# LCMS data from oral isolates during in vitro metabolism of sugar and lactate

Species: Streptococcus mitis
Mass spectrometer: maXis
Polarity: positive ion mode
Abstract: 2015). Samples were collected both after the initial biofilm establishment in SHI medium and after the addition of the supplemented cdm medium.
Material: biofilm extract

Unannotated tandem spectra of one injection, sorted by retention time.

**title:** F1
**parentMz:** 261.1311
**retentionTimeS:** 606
  149.018: 97
  149.134: 93
  162.035: 102
  175.147: 79
  187.980: 97
  190.971: 77
  196.093: 108
  204.142: 79
  219.108: 82
  230.113: 88
  236.087: 87
  248.101: 95
  259.082: 80
  261.130: 999
//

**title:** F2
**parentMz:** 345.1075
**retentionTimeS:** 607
  138.951: 80
  143.049: 80
  156.136: 260
  157.013: 69
  157.138: 91
  175.023: 82
  184.942: 73
  233.094: 72
  261.091: 83
  286.315: 88
  307.865: 70
  343.223: 69
  343.374: 156
  345.105: 999
//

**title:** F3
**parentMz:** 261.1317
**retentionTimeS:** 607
  123.043: 104
  153.011: 68
  156.139: 91
  160.912: 64
  163.022: 60
  188.952: 57
  197.109: 81
  199.067: 74
  213.965: 60
  222.188: 76
  225.984: 53
  236.880: 65
  240.141: 91
  261.130: 999
//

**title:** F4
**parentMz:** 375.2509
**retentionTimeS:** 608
  118.087: 201
  216.963: 171
  254.283: 154
  259.954: 133
  278.958: 169
  326.338: 501
  327.338: 138
  330.109: 161
  336.124: 159
  342.150: 146
  348.949: 148
  352.109: 164
  355.185: 146
  375.247: 999
//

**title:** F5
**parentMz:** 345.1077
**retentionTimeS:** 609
  107.967: 69
  156.138: 256
  202.134: 104
  225.138: 65
  248.904: 58
  305.254: 79
  311.728: 62
  312.959: 93
  317.103: 72
  319.180: 68
  322.917: 73
  335.154: 62
  343.221: 130
  345.104: 999
//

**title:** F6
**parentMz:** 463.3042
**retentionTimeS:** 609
  111.041: 40
  127.032: 40
  168.857: 40
  201.071: 49
  203.103: 50
  259.139: 51
  329.123: 41
  346.963: 47
  372.015: 41
  377.190: 101
  401.266: 41
  418.885: 40
  443.161: 55
  463.302: 999
//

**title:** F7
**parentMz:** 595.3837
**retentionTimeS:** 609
  135.008: 61
  169.085: 72
  184.109: 82
  230.252: 77
  272.892: 64
  278.852: 73
  298.247: 68
  332.943: 73
  375.200: 89
  504.977: 78
  528.528: 70
  576.987: 73
  593.143: 62
  595.383: 999
//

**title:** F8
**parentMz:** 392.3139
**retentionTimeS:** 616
  150.023: 132
  174.981: 123
  188.958: 117
  248.982: 156
  250.247: 130
  279.936: 147
  301.127: 121
  325.224: 121
  358.030: 178
  367.179: 128
  385.329: 130
  390.263: 176
  390.301: 224
  392.311: 999
//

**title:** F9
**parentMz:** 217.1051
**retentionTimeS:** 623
  135.024: 49
  149.061: 95
  179.054: 93
  193.001: 61
  195.884: 74
  217.103: 999
//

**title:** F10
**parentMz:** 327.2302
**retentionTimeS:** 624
  116.053: 117
  155.970: 99
  171.086: 77
  204.089: 196
  212.042: 83
  247.885: 77
  261.126: 85
  264.916: 101
  271.244: 105
  286.308: 377
  287.312: 105
  321.124: 87
  325.211: 93
  327.229: 999
//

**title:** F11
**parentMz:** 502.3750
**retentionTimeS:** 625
  163.109: 70
  200.200: 474
  201.202: 158
  214.123: 154
  328.228: 82
  332.939: 87
  334.859: 65
  379.166: 71
  415.186: 188
  425.202: 67
  431.847: 74
  438.294: 74
  441.307: 67
  502.372: 999
//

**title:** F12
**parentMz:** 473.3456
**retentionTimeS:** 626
  136.920: 102
  161.064: 118
  163.076: 104
  173.078: 120
  191.993: 120
  224.076: 120
  252.904: 124
  337.216: 122
  358.852: 114
  387.841: 126
  424.374: 122
  442.294: 106
  471.240: 122
  473.344: 999
//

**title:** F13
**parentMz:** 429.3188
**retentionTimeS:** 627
  226.948: 122
  244.920: 135
  246.927: 114
  268.214: 106
  279.051: 112
  279.879: 114
  335.140: 106
  341.131: 100
  344.089: 104
  364.951: 120
  386.866: 102
  426.820: 112
  427.317: 218
  429.316: 999
//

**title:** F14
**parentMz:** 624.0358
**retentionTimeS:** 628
  289.943: 27
  309.955: 23
  331.952: 25
  393.970: 51
  395.965: 25
  413.975: 31
  415.967: 37
  455.988: 65
  475.993: 39
  477.987: 63
  540.006: 107
  558.014: 40
  622.029: 999
  624.040: 40
//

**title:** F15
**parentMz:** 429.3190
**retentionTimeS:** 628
  135.008: 148
  233.076: 120
  239.019: 133
  249.112: 129
  292.974: 131
  306.968: 140
  327.234: 190
  331.811: 131
  363.888: 124
  383.889: 175
  407.192: 172
  409.360: 126
  427.310: 153
  429.320: 999
//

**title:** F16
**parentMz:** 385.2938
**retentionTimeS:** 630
  172.113: 103
  216.134: 109
  249.209: 116
  312.147: 147
  321.859: 120
  325.222: 105
  331.104: 120
  333.012: 109
  340.264: 140
  346.256: 122
  349.306: 107
  359.391: 109
  370.190: 112
  385.291: 999
//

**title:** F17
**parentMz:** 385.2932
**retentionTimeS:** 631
  134.998: 136
  154.925: 150
  174.090: 123
  202.119: 132
  257.933: 176
  265.003: 138
  286.167: 138
  315.072: 132
  315.896: 136
  327.221: 207
  328.231: 119
  348.845: 148
  352.024: 117
  385.296: 999
//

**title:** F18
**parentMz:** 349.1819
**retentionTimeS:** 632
  152.014: 77
  161.137: 53
  224.034: 130
  247.813: 102
  278.845: 92
  283.956: 145
  288.150: 67
  291.916: 104
  314.924: 85
  344.148: 63
  344.842: 51
  347.293: 87
  347.341: 79
  349.178: 999
//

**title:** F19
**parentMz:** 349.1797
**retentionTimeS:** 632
  137.837: 57
  160.035: 86
  177.096: 56
  178.950: 64
  184.074: 87
  185.031: 54
  193.153: 64
  214.988: 91
  220.037: 77
  307.264: 52
  333.273: 51
  347.145: 44
  347.293: 49
  349.177: 999
//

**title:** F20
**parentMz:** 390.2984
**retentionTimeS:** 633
  141.913: 94
  207.016: 110
  224.932: 107
  279.084: 100
  302.860: 106
  314.186: 104
  327.212: 102
  329.236: 102
  333.939: 110
  360.013: 102
  370.259: 102
  371.750: 98
  374.160: 104
  390.295: 999
//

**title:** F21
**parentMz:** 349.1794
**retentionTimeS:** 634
  141.958: 134
  145.915: 159
  172.116: 118
  214.914: 145
  236.972: 143
  242.841: 108
  246.864: 93
  250.870: 105
  254.953: 112
  260.021: 130
  310.216: 97
  346.963: 143
  347.253: 112
  349.178: 999
//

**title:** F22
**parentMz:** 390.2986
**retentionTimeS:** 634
  107.967: 82
  153.093: 108
  172.121: 68
  174.072: 87
  184.068: 79
  221.154: 64
  222.999: 93
  227.062: 90
  267.270: 59
  315.832: 63
  346.937: 64
  371.259: 68
  381.751: 97
  390.297: 999
//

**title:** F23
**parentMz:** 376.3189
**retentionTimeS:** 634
  163.071: 128
  171.037: 115
  173.075: 126
  197.011: 102
  213.089: 119
  224.932: 117
  234.862: 106
  294.902: 106
  329.051: 110
  337.289: 146
  338.958: 113
  355.204: 115
  368.840: 130
  376.318: 999
//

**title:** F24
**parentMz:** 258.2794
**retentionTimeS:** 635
  120.987: 909
  142.074: 602
  164.147: 538
  182.971: 819
  189.996: 999
  202.870: 627
  215.202: 691
  218.928: 717
  235.146: 525
  251.072: 461
  256.264: 627
//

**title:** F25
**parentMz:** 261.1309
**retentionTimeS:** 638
  106.007: 44
  137.050: 71
  152.071: 60
  159.100: 44
  181.982: 61
  184.950: 61
  195.050: 62
  203.137: 47
  211.962: 53
  219.014: 49
  232.113: 49
  258.291: 54
  259.286: 109
  261.130: 999
//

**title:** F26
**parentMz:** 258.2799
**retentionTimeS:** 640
  149.049: 207
  167.057: 239
  176.946: 184
  181.153: 262
  188.171: 249
  195.125: 258
  198.136: 152
  200.947: 193
  250.030: 166
  254.960: 221
  256.258: 170
  258.277: 999
//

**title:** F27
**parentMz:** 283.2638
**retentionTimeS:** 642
  116.987: 576
  127.977: 517
  140.957: 447
  155.092: 882
  156.169: 670
  183.189: 435
  185.150: 658
  201.131: 459
  202.904: 859
  224.041: 564
  229.155: 553
  263.105: 435
  266.704: 999
  268.296: 494
//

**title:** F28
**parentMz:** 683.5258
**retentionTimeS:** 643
  308.224: 124
  322.268: 83
  326.233: 87
  328.236: 98
  338.236: 999
  344.249: 115
  356.246: 295
  357.246: 123
  384.243: 427
  385.245: 162
  386.241: 86
  621.527: 87
  637.511: 95
  683.524: 489
//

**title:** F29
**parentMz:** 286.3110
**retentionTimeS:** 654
  117.068: 60
  135.077: 50
  140.148: 51
  159.138: 60
  175.145: 55
  199.146: 60
  219.919: 58
  242.987: 55
  250.968: 51
  267.178: 64
  268.305: 51
  270.229: 51
  284.329: 107
  286.310: 999
//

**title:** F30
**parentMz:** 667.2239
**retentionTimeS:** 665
  135.001: 109
  156.133: 95
  158.967: 97
  194.939: 90
  243.943: 87
  302.871: 80
  345.106: 999
  346.117: 90
  347.098: 125
  380.842: 84
  381.301: 120
  382.211: 105
  616.326: 100
  635.003: 75
//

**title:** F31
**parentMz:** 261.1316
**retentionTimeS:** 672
  87.878: 47
  116.946: 46
  130.886: 57
  150.074: 36
  188.972: 61
  203.135: 42
  215.161: 41
  232.089: 74
  241.092: 24
  259.285: 101
  261.131: 999
//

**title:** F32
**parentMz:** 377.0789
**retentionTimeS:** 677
  107.045: 62
  142.079: 97
  148.955: 83
  174.114: 72
  210.094: 68
  211.200: 65
  248.151: 76
  254.944: 63
  283.139: 78
  337.977: 68
  353.145: 76
  374.305: 123
  375.303: 484
  377.079: 999
//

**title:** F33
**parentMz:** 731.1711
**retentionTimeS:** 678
  137.134: 83
  184.072: 174
  242.928: 89
  303.831: 99
  374.307: 373
  375.306: 154
  377.078: 999
  378.083: 319
  379.077: 132
  382.355: 91
  397.948: 96
  589.553: 163
  665.276: 92
  728.554: 95
//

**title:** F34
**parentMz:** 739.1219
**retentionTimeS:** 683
  116.052: 258
  172.114: 999
  173.117: 165
  174.111: 111
  270.982: 121
  383.269: 127
  401.021: 779
  402.030: 158
  403.019: 317
  419.034: 183
  610.844: 118
  643.993: 201
  682.724: 118
  739.120: 430
//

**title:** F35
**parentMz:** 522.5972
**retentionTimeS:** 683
  172.921: 135
  184.171: 118
  208.858: 151
  232.930: 118
  361.091: 201
  372.261: 133
  378.256: 173
  393.850: 125
  397.742: 114
  426.311: 121
  440.246: 114
  481.373: 118
  520.398: 123
  522.592: 999
//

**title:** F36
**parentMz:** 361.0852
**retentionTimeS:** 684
  116.052: 267
  118.048: 50
  164.903: 51
  172.115: 999
  173.119: 176
  174.109: 97
  184.071: 68
  224.917: 64
  226.948: 56
  302.120: 54
  305.196: 50
  319.173: 50
  341.050: 58
  361.085: 89
//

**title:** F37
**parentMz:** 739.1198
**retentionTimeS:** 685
  116.052: 478
  117.055: 51
  144.057: 52
  172.114: 999
  173.116: 87
  174.109: 77
  401.021: 658
  402.023: 153
  403.021: 323
  419.032: 43
  421.021: 43
  440.935: 55
  556.510: 52
  739.112: 620
//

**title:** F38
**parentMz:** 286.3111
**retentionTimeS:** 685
  97.099: 77
  107.047: 78
  117.073: 83
  144.088: 87
  145.967: 86
  168.958: 93
  171.122: 104
  183.111: 75
  199.146: 77
  201.173: 96
  203.145: 98
  269.227: 83
  284.292: 96
  286.309: 999
//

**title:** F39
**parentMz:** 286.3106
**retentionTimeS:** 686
  161.130: 73
  165.128: 68
  175.145: 78
  185.126: 83
  213.163: 62
  218.155: 64
  223.951: 73
  230.204: 72
  238.131: 65
  268.296: 88
  269.222: 66
  273.698: 62
  284.337: 89
  286.309: 999
//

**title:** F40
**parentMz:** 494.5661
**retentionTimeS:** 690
  171.000: 154
  175.134: 195
  191.999: 121
  193.153: 136
  204.003: 163
  218.937: 168
  220.925: 154
  239.180: 112
  256.264: 186
  288.925: 127
  310.121: 142
  451.103: 160
  492.458: 118
  494.565: 999
//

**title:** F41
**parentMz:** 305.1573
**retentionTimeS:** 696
  139.115: 109
  147.114: 109
  197.079: 158
  199.863: 118
  206.893: 124
  229.884: 95
  249.190: 124
  267.123: 142
  285.216: 98
  287.232: 87
  303.145: 129
  303.229: 186
  303.304: 115
  305.157: 999
//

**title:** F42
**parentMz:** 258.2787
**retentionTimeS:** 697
  167.894: 786
  175.946: 966
  183.060: 835
  203.106: 917
  206.032: 999
  208.103: 672
  237.101: 573
//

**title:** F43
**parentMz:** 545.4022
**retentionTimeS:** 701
  137.001: 100
  158.957: 127
  231.953: 121
  258.928: 115
  262.886: 98
  280.076: 110
  296.895: 111
  370.903: 115
  399.825: 100
  426.328: 123
  467.915: 98
  477.861: 111
  515.759: 104
  545.401: 999
//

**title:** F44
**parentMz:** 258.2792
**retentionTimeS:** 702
  102.946: 131
  107.045: 299
  149.042: 210
  184.079: 131
  188.152: 205
  191.065: 275
  218.161: 163
  229.103: 285
  256.269: 201
  258.276: 999
//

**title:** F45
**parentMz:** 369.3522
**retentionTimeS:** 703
  95.085: 116
  105.073: 181
  109.099: 168
  121.100: 116
  135.117: 134
  147.116: 176
  149.131: 181
  161.133: 111
  175.149: 183
  184.074: 155
  217.197: 143
  309.216: 155
  338.003: 106
  369.349: 999
//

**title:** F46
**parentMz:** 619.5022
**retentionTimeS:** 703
  269.939: 228
  287.936: 189
  290.005: 240
  329.957: 180
  331.948: 306
  393.965: 343
  413.979: 290
  414.959: 186
  455.986: 302
  475.998: 198
  477.990: 329
  540.006: 999
  558.014: 391
  619.497: 212
//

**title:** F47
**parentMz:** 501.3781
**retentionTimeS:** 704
  131.085: 118
  150.128: 99
  254.198: 115
  265.162: 118
  276.934: 113
  286.302: 101
  291.859: 99
  292.124: 141
  299.259: 124
  427.837: 109
  439.955: 107
  460.305: 115
  498.439: 118
  501.372: 999
//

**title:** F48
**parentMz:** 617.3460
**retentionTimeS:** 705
  215.102: 357
  216.114: 102
  250.820: 115
  279.254: 146
  331.958: 121
  389.206: 690
  390.222: 277
  391.222: 138
  407.219: 190
  455.995: 127
  558.025: 106
  574.238: 102
  576.496: 129
  617.341: 999
//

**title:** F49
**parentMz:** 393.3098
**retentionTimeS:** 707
  123.016: 197
  154.948: 127
  156.082: 138
  165.924: 127
  184.074: 217
  209.071: 142
  210.963: 147
  226.217: 291
  243.139: 138
  317.107: 138
  329.246: 136
  345.201: 183
  381.771: 145
  393.310: 999
//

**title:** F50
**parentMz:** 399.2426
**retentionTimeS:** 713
  91.056: 75
  106.003: 67
  191.108: 68
  251.227: 70
  319.194: 95
  320.262: 90
  339.221: 142
  357.235: 96
  381.232: 72
  382.242: 134
  383.258: 121
  386.021: 70
  386.287: 70
  399.240: 999
//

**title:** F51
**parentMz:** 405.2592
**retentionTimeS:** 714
  116.053: 118
  117.060: 48
  150.135: 59
  172.115: 118
  173.123: 58
  184.070: 109
  264.271: 57
  266.249: 48
  337.270: 999
  338.277: 174
  339.268: 52
  357.274: 48
  365.240: 71
  380.993: 50
//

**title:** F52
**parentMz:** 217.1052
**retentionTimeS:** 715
  151.085: 55
  156.094: 48
  157.123: 53
  161.109: 52
  167.103: 55
  168.115: 61
  177.121: 205
  186.126: 308
  189.103: 51
  191.101: 51
  195.132: 228
  195.233: 62
  205.206: 51
  217.105: 999
//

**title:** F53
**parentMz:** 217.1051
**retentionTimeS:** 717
  106.081: 50
  120.998: 43
  133.932: 54
  151.085: 53
  165.074: 40
  167.100: 58
  175.134: 59
  182.105: 48
  186.125: 52
  195.133: 50
  208.108: 47
  215.161: 42
  217.102: 999
//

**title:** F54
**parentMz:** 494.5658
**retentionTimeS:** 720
  116.054: 113
  133.093: 141
  162.134: 124
  165.161: 126
  172.124: 164
  250.918: 102
  270.988: 109
  271.982: 134
  308.878: 132
  354.269: 126
  367.229: 119
  443.195: 138
  492.272: 117
  494.566: 999
//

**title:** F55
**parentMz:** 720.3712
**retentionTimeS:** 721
  116.052: 105
  172.115: 363
  173.119: 53
  188.966: 27
  204.087: 75
  350.303: 288
  351.304: 53
  393.055: 999
  394.058: 204
  395.053: 177
//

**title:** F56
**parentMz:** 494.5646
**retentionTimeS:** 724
  135.084: 132
  159.110: 123
  166.073: 107
  270.979: 98
  313.199: 134
  324.292: 100
  326.906: 129
  426.315: 125
  447.315: 123
  452.927: 100
  457.053: 91
  461.728: 148
  476.313: 100
  494.564: 999
//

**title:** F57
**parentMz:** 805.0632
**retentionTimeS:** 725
  116.052: 382
  172.115: 939
  173.117: 93
  184.073: 115
  432.995: 999
  433.997: 183
  434.991: 581
  435.993: 85
  436.993: 122
  439.132: 107
  471.106: 170
  472.106: 57
  473.106: 180
  735.541: 54
//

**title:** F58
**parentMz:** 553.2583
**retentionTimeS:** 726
  135.004: 146
  142.079: 160
  174.080: 136
  241.274: 146
  256.258: 155
  281.133: 146
  302.099: 148
  312.960: 146
  337.213: 131
  392.832: 139
  419.183: 146
  536.500: 134
  550.624: 299
  553.255: 999
//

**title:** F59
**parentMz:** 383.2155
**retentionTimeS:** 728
  116.051: 227
  167.995: 118
  172.114: 999
  173.123: 203
  173.991: 118
  174.119: 85
  208.896: 116
  284.148: 71
  284.292: 96
  313.207: 86
  321.207: 73
  377.672: 73
  381.293: 83
  383.215: 552
//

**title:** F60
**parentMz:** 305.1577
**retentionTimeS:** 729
  152.146: 104
  154.856: 81
  195.131: 91
  197.090: 97
  240.197: 70
  245.166: 104
  249.200: 96
  264.913: 81
  288.232: 96
  303.049: 45
  303.141: 81
  303.176: 63
  303.228: 60
  305.156: 999
//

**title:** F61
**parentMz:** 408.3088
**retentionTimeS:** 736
  164.104: 127
  178.119: 183
  184.074: 97
  192.135: 120
  206.153: 194
  220.167: 101
  221.175: 488
  236.163: 164
  237.167: 111
  250.178: 999
  251.182: 140
  266.172: 339
  362.300: 121
  406.294: 222
//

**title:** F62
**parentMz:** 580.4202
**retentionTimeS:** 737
  135.001: 49
  275.899: 63
  282.279: 485
  283.281: 141
  300.286: 80
  301.286: 47
  326.305: 49
  365.241: 53
  464.881: 47
  543.230: 49
  564.531: 60
  565.528: 211
  578.564: 75
  580.417: 999
//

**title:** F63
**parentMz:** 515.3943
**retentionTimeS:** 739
  124.021: 109
  135.005: 104
  200.947: 111
  212.236: 215
  251.110: 104
  270.982: 113
  309.985: 134
  310.844: 143
  329.185: 111
  337.209: 136
  425.818: 127
  426.813: 145
  475.102: 120
  515.393: 999
//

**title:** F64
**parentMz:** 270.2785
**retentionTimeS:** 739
  100.973: 63
  105.068: 61
  114.980: 61
  121.101: 53
  129.067: 57
  133.099: 53
  137.134: 49
  145.106: 68
  149.108: 49
  149.132: 73
  158.965: 51
  163.144: 148
  254.249: 63
  270.279: 999
//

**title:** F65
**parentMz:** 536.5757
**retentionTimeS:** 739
  213.055: 95
  226.946: 120
  256.261: 99
  264.265: 108
  284.342: 97
  304.942: 95
  345.941: 106
  398.362: 94
  409.259: 90
  471.803: 103
  475.324: 92
  496.339: 95
  534.509: 88
  536.574: 999
//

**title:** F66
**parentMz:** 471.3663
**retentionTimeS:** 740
  158.965: 98
  173.141: 123
  199.053: 138
  200.964: 161
  213.090: 123
  226.185: 115
  233.994: 113
  243.213: 144
  407.747: 129
  427.335: 111
  429.308: 119
  440.309: 98
  454.343: 102
  471.363: 999
//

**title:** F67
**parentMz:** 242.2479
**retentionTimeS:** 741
  95.097: 80
  100.073: 99
  110.102: 72
  159.030: 65
  184.888: 62
  195.033: 85
  202.012: 65
  203.009: 81
  203.137: 67
  224.240: 44
  228.029: 73
  240.198: 179
  242.247: 999
//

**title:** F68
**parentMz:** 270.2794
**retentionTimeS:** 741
  103.053: 125
  104.910: 96
  119.084: 140
  133.111: 121
  135.119: 162
  137.127: 135
  161.130: 113
  173.131: 119
  174.138: 107
  177.160: 86
  185.131: 117
  224.151: 96
  247.224: 84
  270.276: 999
//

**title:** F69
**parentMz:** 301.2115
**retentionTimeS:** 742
  124.116: 86
  146.117: 118
  167.992: 76
  177.168: 110
  199.171: 80
  202.803: 98
  246.199: 80
  257.244: 218
  258.248: 234
  259.251: 204
  283.266: 80
  299.135: 84
  299.159: 90
  301.211: 999
//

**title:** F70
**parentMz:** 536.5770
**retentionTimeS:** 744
  150.089: 109
  150.127: 127
  250.178: 118
  260.950: 183
  262.918: 141
  282.284: 278
  284.291: 386
  337.202: 109
  341.367: 125
  345.176: 109
  371.091: 113
  422.220: 113
  513.967: 146
  536.574: 999
//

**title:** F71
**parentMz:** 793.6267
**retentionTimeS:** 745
  138.054: 113
  192.134: 161
  220.169: 154
  221.174: 661
  222.181: 147
  236.161: 255
  250.178: 659
  266.171: 194
  267.174: 118
  362.299: 168
  408.306: 999
  409.286: 225
  409.313: 285
  410.293: 130
//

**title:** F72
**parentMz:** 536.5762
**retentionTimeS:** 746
  145.099: 160
  158.977: 121
  167.175: 142
  270.969: 140
  282.279: 121
  283.285: 158
  284.289: 208
  299.297: 140
  371.095: 133
  463.248: 119
  471.902: 117
  491.306: 146
  534.505: 194
  536.575: 999
//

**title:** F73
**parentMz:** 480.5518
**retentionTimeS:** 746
  116.053: 413
  172.116: 162
  228.264: 147
  367.202: 188
  383.184: 145
  439.134: 787
  440.042: 164
  440.134: 509
  441.129: 630
  442.137: 183
  463.501: 138
  477.918: 145
  478.244: 142
  480.553: 999
//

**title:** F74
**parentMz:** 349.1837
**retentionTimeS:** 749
  179.145: 97
  185.077: 90
  265.276: 68
  306.278: 100
  309.215: 75
  311.233: 179
  312.759: 42
  341.249: 69
  347.142: 80
  347.258: 91
  347.286: 49
  349.184: 999
//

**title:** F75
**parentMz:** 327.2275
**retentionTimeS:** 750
  101.041: 109
  195.172: 93
  209.074: 113
  215.188: 95
  244.905: 152
  247.247: 116
  266.253: 122
  283.260: 136
  284.293: 152
  286.181: 102
  286.313: 156
  286.727: 100
  287.317: 120
  327.226: 999
//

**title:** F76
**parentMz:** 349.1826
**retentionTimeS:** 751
  109.104: 121
  167.987: 135
  184.072: 107
  192.938: 81
  290.253: 109
  311.233: 214
  322.217: 125
  334.169: 88
  340.221: 116
  346.123: 70
  347.161: 121
  349.183: 999
//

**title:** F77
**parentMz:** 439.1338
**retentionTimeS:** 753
  116.052: 357
  129.074: 159
  172.116: 999
  180.006: 123
  213.128: 131
  242.290: 155
  310.308: 278
  399.190: 450
  400.194: 185
  401.187: 168
  418.340: 136
  419.342: 149
  437.247: 200
  439.130: 239
//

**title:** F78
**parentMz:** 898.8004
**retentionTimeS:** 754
  116.053: 40
  158.966: 24
  172.113: 79
  226.955: 34
  345.168: 25
  400.191: 24
  417.181: 30
  520.589: 24
  521.589: 32
  522.594: 999
  523.599: 480
  524.602: 118
  835.035: 29
  895.607: 28
//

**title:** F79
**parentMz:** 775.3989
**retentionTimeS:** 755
  116.052: 191
  118.051: 23
  172.115: 723
  173.119: 104
  174.111: 42
  226.952: 29
  284.813: 24
  399.192: 999
  400.195: 193
  401.188: 156
  402.197: 31
  613.612: 22
  773.576: 22
  773.617: 23
//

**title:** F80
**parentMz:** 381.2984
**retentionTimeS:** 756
  109.099: 50
  118.055: 57
  140.957: 48
  161.059: 55
  165.971: 35
  172.113: 64
  174.111: 47
  192.951: 35
  313.752: 35
  319.223: 39
  339.180: 51
  362.371: 55
  363.277: 73
  381.296: 999
//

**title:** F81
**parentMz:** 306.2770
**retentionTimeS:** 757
  263.137: 172
  304.126: 140
  306.276: 999
//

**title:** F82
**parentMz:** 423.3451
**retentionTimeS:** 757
  147.119: 122
  184.074: 192
  185.074: 117
  191.175: 113
  202.989: 115
  216.916: 102
  226.220: 111
  235.186: 122
  250.165: 137
  264.267: 126
  342.791: 147
  381.320: 120
  401.183: 126
  423.347: 999
//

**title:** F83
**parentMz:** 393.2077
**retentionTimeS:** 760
  116.051: 172
  148.028: 65
  172.114: 999
  173.115: 63
  174.113: 70
  184.074: 101
  184.980: 69
  204.086: 273
  224.172: 82
  264.055: 61
  267.048: 73
  327.691: 69
  353.279: 67
  393.207: 195
//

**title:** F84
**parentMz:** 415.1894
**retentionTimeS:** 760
  116.053: 112
  118.050: 16
  128.146: 18
  136.106: 15
  172.113: 180
  173.115: 41
  174.114: 16
  184.071: 34
  218.929: 23
  356.944: 18
  375.251: 19
  384.256: 21
  412.398: 16
  415.187: 999
//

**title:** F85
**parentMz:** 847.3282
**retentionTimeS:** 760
  128.143: 119
  156.138: 180
  172.115: 263
  184.072: 319
  286.027: 133
  352.107: 250
  395.164: 187
  447.358: 115
  452.514: 98
  455.127: 999
  456.130: 269
  457.127: 398
  458.123: 148
  471.101: 156
//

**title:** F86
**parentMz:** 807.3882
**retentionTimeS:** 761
  116.055: 137
  125.000: 165
  172.114: 563
  184.073: 999
  185.075: 200
  357.305: 141
  415.186: 905
  416.190: 532
  418.207: 139
  447.359: 400
  451.188: 159
  626.578: 224
  776.594: 151
  804.669: 149
//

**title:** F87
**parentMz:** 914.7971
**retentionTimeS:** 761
  135.001: 253
  172.112: 272
  236.923: 136
  396.156: 129
  425.268: 139
  459.324: 163
  477.300: 129
  495.337: 134
  522.595: 999
  523.600: 239
  523.686: 131
  524.596: 194
  554.461: 301
  558.565: 165
//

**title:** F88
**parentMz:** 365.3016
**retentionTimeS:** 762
  90.974: 58
  125.005: 58
  145.017: 61
  149.023: 65
  169.865: 49
  184.072: 80
  219.214: 56
  231.108: 78
  253.184: 68
  258.756: 49
  306.895: 58
  349.251: 56
  363.284: 129
  365.302: 999
//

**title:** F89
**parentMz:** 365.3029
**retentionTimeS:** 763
  128.058: 77
  139.151: 102
  145.098: 77
  157.103: 77
  162.974: 77
  184.072: 167
  184.888: 75
  214.158: 80
  215.184: 99
  248.246: 81
  264.264: 159
  265.256: 84
  309.218: 97
  365.302: 999
//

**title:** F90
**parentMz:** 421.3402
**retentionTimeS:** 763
  116.050: 92
  149.142: 138
  173.120: 101
  216.920: 140
  226.951: 170
  254.258: 97
  264.268: 104
  309.187: 121
  311.311: 104
  317.999: 155
  360.865: 101
  378.775: 94
  382.076: 116
  421.336: 999
//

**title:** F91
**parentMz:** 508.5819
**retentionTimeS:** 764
  113.057: 128
  199.106: 126
  206.101: 128
  212.141: 145
  227.183: 115
  269.151: 134
  311.300: 136
  361.743: 132
  383.336: 160
  429.321: 109
  435.188: 113
  477.278: 124
  481.833: 113
  508.577: 999
//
